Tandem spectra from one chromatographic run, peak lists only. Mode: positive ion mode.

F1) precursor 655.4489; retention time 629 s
{"productMz": [90.9791,158.9662,200.9537,216.9263,226.9541,252.8799,320.8708,342.8847,515.3278,515.8274,516.3390,516.8374,653.3849,653.4330,655.4498], "rel_int": [127,640,620,1040,1552,194,132,142,3201,1217,356,217,130,196,10000]}

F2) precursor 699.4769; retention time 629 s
{"productMz": [90.9783,158.9657,200.9546,216.9261,226.9547,227.9603,362.9306,430.9179,559.3596,559.8542,696.4555,699.4757], "rel_int": [558,2727,1309,580,10000,492,777,482,654,687,326,3474]}

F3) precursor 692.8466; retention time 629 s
{"productMz": [90.9786,158.9653,200.9534,216.9255,218.9213,226.9546,352.9026,362.9324,420.8939,690.4714,690.9730], "rel_int": [440,1604,764,3157,782,6499,876,539,438,10000,7139]}

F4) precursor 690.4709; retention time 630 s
{"productMz": [90.9786,158.9655,200.9539,216.9250,218.9232,226.9540,284.9121,294.9432,352.9044,354.9046,362.9319,420.8965,655.4413,687.4611,687.9817,690.4702], "rel_int": [1013,2120,718,4380,1093,7124,365,271,959,295,513,422,230,484,414,10000]}

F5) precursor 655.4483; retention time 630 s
{"productMz": [158.9659,200.9547,216.9272,218.9232,226.9541,252.8775,307.2679,312.8340,320.8671,336.9338,352.8972,515.3271,515.8311,516.8295,653.4410,655.4494], "rel_int": [4050,1294,4336,969,3835,1112,566,527,637,592,533,1509,1132,520,728,10000]}

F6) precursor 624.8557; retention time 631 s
{"productMz": [90.9763,158.9660,216.9263,218.9216,226.9553,477.9953,540.0130,622.0370,623.0396], "rel_int": [435,1237,1137,424,2164,470,1125,10000,1471]}

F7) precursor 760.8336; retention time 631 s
{"productMz": [80.9481,90.9782,158.9661,200.9550,216.9255,218.9220,226.9542,227.9585,284.9128,352.9026,354.9007,362.9302,420.8898,421.8977,422.8909,430.9189,757.5157,757.5485], "rel_int": [301,629,2612,1023,4382,1543,10000,340,565,2119,542,1074,1365,331,980,588,531,652]}

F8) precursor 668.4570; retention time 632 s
{"productMz": [90.9777,158.9655,190.9250,200.9548,216.9253,226.9549,258.9174,311.2999,326.9034,328.8991,336.9293,362.9380,394.8904,410.8619,665.4655,666.6492,666.7839,668.4565], "rel_int": [322,1836,649,2720,707,4216,205,862,415,356,537,468,430,229,349,236,547,10000]}

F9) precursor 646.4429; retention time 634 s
{"productMz": [158.9653,174.9559,200.9550,208.8952,216.9266,218.9211,226.9532,336.9341,646.4415], "rel_int": [870,342,955,264,1270,369,1194,274,10000]}

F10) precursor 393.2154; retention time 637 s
{"productMz": [90.9791,158.9666,393.2154], "rel_int": [782,1146,10000]}

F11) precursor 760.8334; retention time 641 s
{"productMz": [90.9776,158.9666,200.9555,216.9254,218.9228,226.9546,227.9574,284.9148,294.9438,352.9039,354.9052,362.9324,420.8942,422.8878,488.8790,757.5418], "rel_int": [921,1669,1010,4763,1633,10000,399,449,778,2074,834,911,1414,573,304,451]}

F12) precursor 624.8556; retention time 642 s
{"productMz": [90.9769,158.9655,216.9269,218.9206,226.9543,393.9717,478.0001,540.0130,558.0218,622.0364,623.0400], "rel_int": [589,1448,1534,383,3215,315,469,1364,392,10000,1395]}

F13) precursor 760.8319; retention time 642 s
{"productMz": [90.9774,158.9659,200.9560,216.9247,218.9231,226.9545,227.9596,284.9113,294.9427,352.9025,354.9006,362.9308,420.8915,422.8934,430.9220,488.8795,757.5491,758.5429], "rel_int": [942,2391,762,4602,1373,10000,470,514,472,1853,958,670,1666,510,598,342,384,362]}

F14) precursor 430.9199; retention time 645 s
{"productMz": [90.9774,158.9659,226.9535,429.3266], "rel_int": [8286,10000,4463,372]}

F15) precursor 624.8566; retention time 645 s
{"productMz": [90.9768,158.9662,200.9529,216.9252,218.9230,226.9538,477.9987,540.0156,558.0270,622.0374,623.0419], "rel_int": [621,2018,340,2859,421,3472,679,947,355,10000,1829]}

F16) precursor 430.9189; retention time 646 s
{"productMz": [90.9776,158.9661,159.9678,226.9543,227.9586,429.3221], "rel_int": [9824,10000,598,4983,541,676]}

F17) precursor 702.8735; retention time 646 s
{"productMz": [90.9781,158.9665,200.9530,226.9542,227.9572,228.9603,294.9427,362.9287,430.9180,700.4814,700.9853], "rel_int": [637,2827,471,10000,403,343,710,1653,620,2935,1969]}

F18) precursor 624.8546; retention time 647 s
{"productMz": [90.9767,158.9652,200.9537,216.9260,218.9207,226.9543,476.0007,477.9933,540.0117,558.0219,622.0369,623.0399], "rel_int": [408,1500,346,1460,632,2754,329,540,1099,432,10000,1370]}

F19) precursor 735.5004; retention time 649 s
{"productMz": [90.9772,158.9672,200.9555,216.9259,226.9543,258.9037,294.9415,326.9035,336.9307,362.9315,400.8309,404.9213,430.9142,498.9079,735.4999], "rel_int": [846,4031,3464,2084,10000,474,912,1355,1034,1248,723,458,474,392,5278]}

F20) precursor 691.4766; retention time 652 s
{"productMz": [90.9763,158.9652,200.9543,216.9251,218.9228,226.9538,227.9570,284.9155,352.9024,354.8951,362.9307,420.8931,559.8489,687.9807,688.4730,691.4742], "rel_int": [346,3071,857,5762,1219,10000,392,421,1450,402,710,667,413,553,549,4229]}

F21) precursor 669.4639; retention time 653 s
{"productMz": [64.9786,90.9782,158.9647,200.9538,216.9237,226.9540,258.9178,311.2969,312.3017,326.9043,336.9321,665.9543,666.4562,666.6563,666.9648,667.3866,667.6512,669.4636], "rel_int": [212,731,1384,1697,901,3499,200,1312,349,382,230,437,441,346,212,238,286,10000]}

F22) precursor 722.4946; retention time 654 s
{"productMz": [90.9753,158.9658,174.9524,200.9545,216.9266,226.9540,228.9595,336.9304,352.9011,581.3674,581.8654,582.3687,685.4481,686.4539,691.4700,719.8034,720.1417,722.4934], "rel_int": [1067,2499,805,3000,4397,10000,860,1273,1892,1356,950,929,3242,1191,1067,908,840,7729]}

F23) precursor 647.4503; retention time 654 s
{"productMz": [90.9753,158.9657,200.9551,216.9256,218.9225,226.9555,243.9453,643.4437,644.4439,645.4511,647.4488], "rel_int": [299,905,450,609,287,1099,317,183,428,330,10000]}

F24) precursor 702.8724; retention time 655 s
{"productMz": [90.9784,158.9653,226.9539,227.9593,294.9418,362.9302,430.9161,700.4780,700.9833], "rel_int": [575,1815,10000,389,358,1304,469,807,805]}

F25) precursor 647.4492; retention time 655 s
{"productMz": [90.9773,158.9671,200.9528,216.9255,218.9161,226.9542,243.9435,310.9331,420.8852,515.3342,612.4210,643.9527,647.4466], "rel_int": [522,701,418,770,242,1326,239,239,273,352,324,251,10000]}

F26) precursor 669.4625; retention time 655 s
{"productMz": [90.9760,158.9649,190.9260,200.9539,216.9240,226.9543,227.9575,294.9426,311.2998,312.2996,326.9055,336.9273,362.9263,394.8889,666.6521,667.4129,667.7886,669.4617], "rel_int": [1011,4226,533,6309,2158,9004,1086,739,2747,845,533,900,1061,614,785,598,634,10000]}

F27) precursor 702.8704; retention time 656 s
{"productMz": [90.9776,158.9652,200.9575,226.9534,227.9561,294.9413,362.9295,430.9191], "rel_int": [798,2319,403,10000,439,636,1405,679]}

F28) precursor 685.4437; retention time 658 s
{"productMz": [158.9655,216.9258,218.9223,226.9524,685.4433], "rel_int": [56,166,68,188,10000]}

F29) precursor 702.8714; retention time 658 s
{"productMz": [90.9774,158.9655,200.9534,226.9542,227.9562,294.9429,362.9301,430.9221,551.3295], "rel_int": [648,2169,534,10000,435,383,1472,665,344]}

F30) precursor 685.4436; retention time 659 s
{"productMz": [216.9249,226.9540,685.4440], "rel_int": [83,52,10000]}

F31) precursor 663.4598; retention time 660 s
{"productMz": [90.9775,158.9658,200.9549,216.9223,226.9533,311.2975,383.1459,439.2094,440.2128,495.2730,496.2784,497.2791,551.3359,552.3418,553.3538,607.3983,608.4004,660.4712], "rel_int": [332,1735,1148,334,2277,667,796,2908,665,10000,4189,582,5679,3484,323,3726,1410,494]}

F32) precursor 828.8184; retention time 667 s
{"productMz": [90.9770,158.9650,200.9538,216.9249,218.9206,226.9531,227.9557,294.9445,352.9011,353.9043,354.8983,362.9297,420.8875,422.8867,430.9192,488.8792,826.5847,827.0892], "rel_int": [803,1995,1088,4424,854,10000,541,1007,4236,516,961,2308,2744,1140,1226,886,1081,1411]}

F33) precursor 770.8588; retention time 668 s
{"productMz": [158.9654,200.9552,216.9257,226.9533,227.9573,294.9411,362.9292,430.9195,498.9029], "rel_int": [2289,408,347,10000,413,656,2086,1212,356]}

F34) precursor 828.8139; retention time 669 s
{"productMz": [90.9761,158.9646,200.9532,216.9249,218.9224,226.9535,284.9171,294.9411,352.9031,354.8972,362.9315,420.8888,422.8857,430.9155,488.8748,556.8623,826.5856,827.0854], "rel_int": [609,1451,629,3564,1484,10000,334,931,2720,1011,2007,2725,660,1619,1187,585,1345,1816]}

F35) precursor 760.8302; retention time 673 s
{"productMz": [90.9765,158.9650,200.9522,216.9247,218.9206,226.9534,227.9583,284.9114,294.9401,352.8996,354.8980,362.9285,420.8871,422.8857,430.9172,488.8771,758.5208,759.0201], "rel_int": [695,2377,458,3794,1731,10000,369,333,725,2388,653,1230,1047,623,702,390,551,362]}

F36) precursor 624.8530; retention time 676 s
{"productMz": [90.9765,158.9646,216.9246,218.9232,226.9524,352.9007,455.9923,477.9929,540.0115,558.0182,622.0335,622.4395,623.0353], "rel_int": [494,1667,2661,664,4072,385,326,421,1357,489,10000,302,1312]}

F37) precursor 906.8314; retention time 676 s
{"productMz": [90.9774,158.9647,200.9554,216.9254,226.9534,227.9543,294.9422,362.9306,363.9329,420.8835,430.9192,431.9201,498.9057,566.8911,634.8820], "rel_int": [758,1375,456,651,10000,374,1483,4578,374,333,4990,376,1219,571,407]}

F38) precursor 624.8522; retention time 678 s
{"productMz": [90.9773,158.9650,200.9527,216.9245,218.9210,226.9530,352.8985,475.9982,477.9950,540.0131,558.0233,622.0330,623.0380], "rel_int": [551,1659,317,1539,607,2791,369,472,410,1112,325,10000,1674]}

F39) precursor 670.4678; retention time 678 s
{"productMz": [90.9768,158.9644,200.9545,216.9240,218.9229,226.9524,309.2827,311.2942,312.2971,326.9041,362.9278,667.4003,667.5508,667.6539,668.4556,668.5637,670.4695], "rel_int": [1542,4285,3738,2313,706,10000,669,1869,1650,589,764,1040,1157,734,669,887,9922]}

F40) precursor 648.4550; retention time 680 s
{"productMz": [80.9480,90.9791,158.9634,200.9528,216.9253,226.9536,243.9511,646.7729,648.4556], "rel_int": [740,1257,2925,1500,840,3787,551,713,10000]}

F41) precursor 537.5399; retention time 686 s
{"productMz": [200.9536,281.2982,282.2814,283.2851,284.2910,299.3087,300.3117], "rel_int": [1161,1770,10000,2201,313,1937,643]}

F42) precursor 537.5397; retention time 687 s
{"productMz": [200.9536,281.2979,282.2818,283.2842,299.3089,300.3107], "rel_int": [944,1482,10000,1951,1479,357]}

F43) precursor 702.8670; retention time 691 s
{"productMz": [90.9770,158.9647,226.9525,227.9574,294.9393,362.9282,430.9176], "rel_int": [489,2186,10000,381,486,1433,479]}

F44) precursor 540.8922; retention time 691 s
{"productMz": [64.9754,90.9773,135.0021,158.9653,200.9527,216.9255,226.9535,256.2639,257.2687,268.9646,281.2977,282.2816,283.2821,284.2922,299.3082,300.3067,311.2971,336.9261], "rel_int": [453,789,469,1100,10000,356,720,1979,753,400,413,7031,2554,700,538,400,1423,425]}

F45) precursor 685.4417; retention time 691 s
{"productMz": [90.9771,158.9646,159.9647,200.9528,206.8963,216.9240,218.9197,226.9528,336.9233,342.8699,352.8961,362.9230,420.8884,683.4662,685.4385], "rel_int": [584,611,226,244,375,3462,721,3875,334,363,363,271,274,334,10000]}

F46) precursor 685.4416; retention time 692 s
{"productMz": [80.9471,82.9449,90.9771,158.9649,200.9548,206.8931,216.9239,218.9212,226.9535,336.9285,352.9083,412.8549,682.5692,685.4396], "rel_int": [275,240,292,913,767,275,2849,1188,3572,498,338,321,298,10000]}

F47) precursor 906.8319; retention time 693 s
{"productMz": [90.9768,158.9636,216.9227,226.9526,228.9556,294.9409,362.9269,363.9305,430.9144,431.9202,498.9025,566.8889,634.8762], "rel_int": [334,1587,488,10000,358,1132,5332,306,4802,354,1121,734,414]}

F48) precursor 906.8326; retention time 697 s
{"productMz": [90.9765,158.9647,200.9521,226.9522,227.9528,294.9385,362.9278,430.9152,498.9016,566.8891], "rel_int": [327,1357,305,10000,373,1321,4719,3372,952,968]}

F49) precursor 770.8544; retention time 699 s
{"productMz": [90.9770,158.9647,226.9526,294.9401,362.9288,430.9145], "rel_int": [334,1693,10000,805,2369,1207]}

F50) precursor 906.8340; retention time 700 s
{"productMz": [158.9652,200.9529,226.9520,227.9556,294.9397,362.9281,363.9348,430.9159,431.9163,498.9029,566.8930,634.8763], "rel_int": [1068,408,10000,369,1204,4067,413,4062,380,1422,599,351]}

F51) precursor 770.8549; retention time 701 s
{"productMz": [158.9642,226.9522,227.9533,294.9421,362.9290,430.9161], "rel_int": [1489,10000,346,882,2598,1157]}

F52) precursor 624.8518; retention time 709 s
{"productMz": [90.9766,158.9653,200.9526,216.9231,218.9193,226.9521,352.9006,362.9335,475.9908,477.9892,540.0079,558.0193,622.0317,623.0330], "rel_int": [664,1946,504,1986,895,4136,330,374,312,313,1215,513,10000,2114]}

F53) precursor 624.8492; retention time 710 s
{"productMz": [90.9767,158.9637,200.9552,216.9225,218.9203,226.9519,352.8975,393.9714,477.9906,540.0114,558.0242,622.0305,623.0328], "rel_int": [528,1516,380,2085,796,3557,469,349,369,1022,383,10000,1736]}

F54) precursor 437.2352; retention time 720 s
{"productMz": [158.9662,162.9998,184.8900,437.2367], "rel_int": [315,745,615,10000]}

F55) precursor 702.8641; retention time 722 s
{"productMz": [90.9752,158.9639,200.9528,226.9512,362.9273,430.9137], "rel_int": [639,2386,927,10000,1006,532]}

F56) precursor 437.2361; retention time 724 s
{"productMz": [90.9756,158.9652,162.9931,184.8895,185.8930,371.1582,435.2147,437.2343], "rel_int": [599,271,301,1033,259,265,400,10000]}

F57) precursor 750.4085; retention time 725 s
{"productMz": [216.9224,226.9512,709.3805,710.3856,711.3797,712.3851,713.3879], "rel_int": [469,510,10000,4966,5039,1965,303]}

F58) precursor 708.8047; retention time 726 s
{"productMz": [90.9768,158.9631,200.9523,216.9233,218.9248,226.9518,243.9405,336.9281,368.8790,378.9170,705.8029,706.1353,707.1781], "rel_int": [1122,2450,10000,1506,634,3923,515,2006,504,482,607,542,640]}

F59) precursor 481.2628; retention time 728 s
{"productMz": [80.9482,90.9770,158.9648,184.8907,216.9238,226.9522,478.2394,479.2558,481.2619], "rel_int": [775,1075,507,362,869,836,413,676,10000]}

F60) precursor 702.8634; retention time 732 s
{"productMz": [90.9759,158.9639,226.9516,227.9552,294.9400,362.9257,430.9146], "rel_int": [547,2512,10000,427,451,1559,484]}

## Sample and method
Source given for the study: Marine Sediment
Mass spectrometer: impact
Material: marine reef sediment
Method: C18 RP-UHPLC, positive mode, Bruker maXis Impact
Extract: 50% methanol
Project: SEED Sediment Samples Dec 2018
Repository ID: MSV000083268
